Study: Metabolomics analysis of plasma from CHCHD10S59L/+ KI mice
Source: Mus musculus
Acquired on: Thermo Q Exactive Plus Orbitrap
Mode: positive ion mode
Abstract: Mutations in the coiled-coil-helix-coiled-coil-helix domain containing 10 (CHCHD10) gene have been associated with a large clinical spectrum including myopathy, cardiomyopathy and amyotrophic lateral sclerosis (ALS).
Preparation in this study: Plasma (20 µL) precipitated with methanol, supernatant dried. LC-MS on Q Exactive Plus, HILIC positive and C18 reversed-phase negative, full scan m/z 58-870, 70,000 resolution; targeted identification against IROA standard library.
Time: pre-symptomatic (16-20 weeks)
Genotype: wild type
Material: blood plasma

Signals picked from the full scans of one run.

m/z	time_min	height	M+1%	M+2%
143.118	2.53	5.7e5	-	-
271.166	2.53	4.1e5	-	-
290.180	2.53	2.7e5	-	-
490.819	2.54	6.2e5	-	-
187.145	2.54	1.0e6	12	-
212.140	2.54	7.1e5	-	-
395.256	2.54	3.7e5	-	-
230.150	2.54	1.7e6	12	-
278.176	2.54	2.4e5	-	-
213.124	2.55	5.9e5	-	-
238.094	2.55	5.8e5	-	-
106.087	2.55	2.1e6	6	-
527.851	2.55	1.3e6	-	-
504.835	2.55	8.1e5	-	-
486.824	2.55	7.5e5	33	29
427.118	2.55	6.8e5	26	-
302.306	2.55	6.0e5	-	-
367.272	2.55	4.8e5	28	-
311.158	2.55	4.2e5	-	-
487.264	2.56	4.3e5	-	-
239.064	2.56	7.1e5	-	-
199.181	2.56	4.3e5	-	-
312.131	2.56	3.1e5	-	-
242.187	2.56	2.7e5	-	-
217.082	2.56	2.5e5	-	-
210.110	2.57	6.5e5	-	-
280.164	2.57	4.0e5	-	-
270.143	2.57	1.1e6	15	-
395.401	2.57	9.7e5	28	-
136.062	2.58	1.4e6	-	-
257.075	2.58	7.4e5	-	-
296.148	2.58	6.2e5	-	-
181.053	2.58	4.2e5	-	-
236.138	2.58	3.9e5	-	-
244.264	2.58	7.3e5	-	-
254.148	2.58	3.4e5	-	-
363.211	2.58	1.6e6	22	-
373.196	2.58	7.0e5	-	-
428.220	2.58	6.8e5	-	-
212.165	2.58	6.3e5	14	-
364.123	2.58	4.2e5	-	-
419.238	2.58	3.7e5	-	-
357.104	2.59	1.1e6	20	35
230.248	2.59	2.7e5	-	-
120.102	2.59	3.8e5	-	-
501.243	2.59	2.7e5	35	-
339.229	2.60	3.0e5	-	-
83.061	2.60	1.3e6	-	-
228.124	2.60	3.1e5	-	-
186.149	2.61	1.9e6	-	-
137.096	2.61	3.4e5	-	-
274.166	2.62	4.2e5	-	-
195.123	2.62	3.7e5	-	-
61.041	2.62	1.5e6	-	-
295.133	2.62	1.8e6	-	-
216.135	2.62	2.8e5	-	-
392.201	2.63	9.7e5	-	-
112.051	2.63	7.7e5	-	-
319.224	2.63	6.9e5	19	-
257.095	2.63	5.1e5	-	-
461.248	2.64	4.0e5	-	-
156.102	2.65	2.0e6	10	-
216.124	2.65	1.2e6	12	-
139.076	2.66	5.4e5	-	-
430.390	2.67	1.3e6	27	-
204.087	2.67	4.6e5	-	-
327.202	2.68	5.0e5	-	-
443.238	2.69	4.4e5	-	-
138.055	2.69	2.8e5	-	-
344.229	2.70	1.2e6	16	-
163.087	2.70	4.9e5	-	-
406.226	2.71	5.9e5	-	-
304.165	2.71	3.0e5	-	-
627.537	2.71	1.4e6	46	13
372.139	2.71	3.2e5	26	-
400.380	2.72	5.3e5	29	-
214.253	2.72	3.1e5	-	-
383.266	2.72	2.7e5	-	-
347.180	2.72	2.9e5	-	-
253.101	2.73	7.1e5	-	-
288.290	2.74	1.7e6	21	-
393.222	2.75	7.5e5	23	-
253.264	2.75	3.8e5	-	-
302.168	2.75	9.0e5	-	-
301.177	2.76	3.0e5	-	-
244.191	2.77	2.9e5	-	-
284.332	2.79	1.2e6	23	-
531.346	2.79	1.0e6	-	-
169.076	2.80	9.2e5	-	-
402.359	2.81	1.7e6	-	-
319.275	2.81	3.6e5	24	-
226.155	2.81	5.8e5	-	-
241.082	2.83	2.0e6	-	-
163.031	2.83	4.4e5	-	-
561.348	2.83	2.6e5	35	-
72.045	2.84	3.1e5	-	-
207.039	2.84	4.1e5	-	-
244.166	2.84	3.8e5	-	-
138.995	2.84	3.0e5	-	-
335.143	2.85	1.5e6	-	-
223.053	2.85	1.3e6	16	35
391.206	2.85	9.1e5	-	-
177.047	2.85	8.5e5	-	-
544.322	2.85	5.0e5	-	-
237.106	2.85	4.1e5	20	-
417.186	2.85	2.9e5	28	-
179.044	2.85	2.7e5	-	-
274.275	2.86	3.9e5	25	-
372.348	2.86	5.0e5	28	-
205.042	2.87	1.3e6	-	-
503.259	2.87	3.0e5	-	-
403.363	2.88	4.2e5	-	-
336.147	2.88	2.8e5	-	-
112.051	2.89	1.6e6	5	-
335.170	2.90	7.0e5	-	-
400.207	2.90	3.6e5	28	-
151.097	2.91	3.3e5	-	-
335.160	2.92	1.7e6	-	-
299.209	2.92	3.0e5	-	-
74.097	2.92	1.3e6	-	-
257.304	2.93	1.2e6	12	-
258.109	2.93	3.5e5	-	-
165.103	2.94	4.8e5	12	-
83.061	2.95	1.3e6	-	-
412.145	2.95	4.3e5	24	-
72.082	2.95	3.6e5	-	-
336.163	2.95	3.5e5	-	-
385.159	2.95	9.9e5	25	-
431.201	2.95	2.7e5	-	-
141.959	2.96	8.4e5	-	-
341.100	2.96	3.6e5	23	-
603.536	2.96	3.3e5	47	-
166.073	2.97	1.4e6	-	-
275.161	2.97	3.5e5	-	-
217.119	2.98	3.1e5	-	-
127.073	2.98	4.5e5	-	-
416.173	2.99	3.3e5	-	-
335.180	2.99	5.1e5	22	-
258.117	3.01	5.8e5	-	-
372.139	3.01	4.0e5	-	-
321.164	3.01	3.0e5	-	-
415.170	3.02	1.2e6	-	-
407.201	3.02	8.1e5	-	-
362.162	3.03	4.6e5	-	-
449.248	3.03	3.7e5	31	-
226.100	3.03	8.2e5	-	-
361.159	3.04	2.0e6	-	-
359.143	3.04	1.9e6	-	-
222.069	3.04	1.5e6	12	27
419.165	3.04	4.0e5	-	-
117.070	3.04	3.1e5	-	-
205.042	3.04	1.4e6	-	-
223.053	3.04	9.1e5	17	-
179.044	3.04	7.1e5	-	-
410.212	3.04	4.5e5	20	-
142.078	3.04	3.8e5	-	-
209.073	3.05	1.5e6	17	34
83.061	3.05	1.4e6	-	-
207.039	3.05	4.3e5	-	-
111.045	3.05	2.9e5	-	-
228.097	3.05	3.0e5	-	-
388.255	3.06	1.3e6	-	-
225.050	3.06	2.8e5	-	-
178.050	3.07	2.8e5	-	-
238.001	3.08	6.7e5	-	-
141.010	3.08	3.6e5	-	-
229.272	3.08	2.9e5	-	-
117.070	3.08	2.7e5	-	-
160.061	3.09	2.6e5	-	-
119.090	3.09	2.4e5	-	-
238.193	3.09	1.0e6	-	-
213.160	3.09	7.0e5	-	-
373.159	3.09	6.1e5	-	-
238.389	3.09	3.8e5	-	-
215.085	3.09	3.8e5	-	-
443.201	3.09	3.5e5	-	-
136.022	3.09	3.4e5	-	-
172.153	3.10	7.0e5	-	-
156.102	3.10	4.5e5	-	-
143.007	3.10	2.5e5	-	-
429.185	3.10	8.8e5	-	-
202.108	3.10	8.0e5	-	-
153.028	3.10	5.6e5	-	-
197.129	3.10	5.6e5	-	-
124.087	3.10	5.3e5	-	-
546.337	3.10	3.2e5	-	-
389.154	3.10	2.9e5	-	-
139.076	3.10	2.6e5	-	-
182.962	3.10	2.6e5	-	-
194.118	3.11	7.7e5	-	-
138.995	3.11	5.2e5	-	-
211.047	3.11	5.1e5	-	-
141.070	3.11	3.1e5	-	-
151.031	3.11	1.6e6	-	-
296.170	3.11	2.0e6	-	-
228.269	3.11	1.6e6	-	-
130.050	3.11	7.9e5	-	-
137.096	3.11	2.9e5	-	-
274.188	3.12	8.3e5	-	-
104.071	3.12	5.1e5	-	-
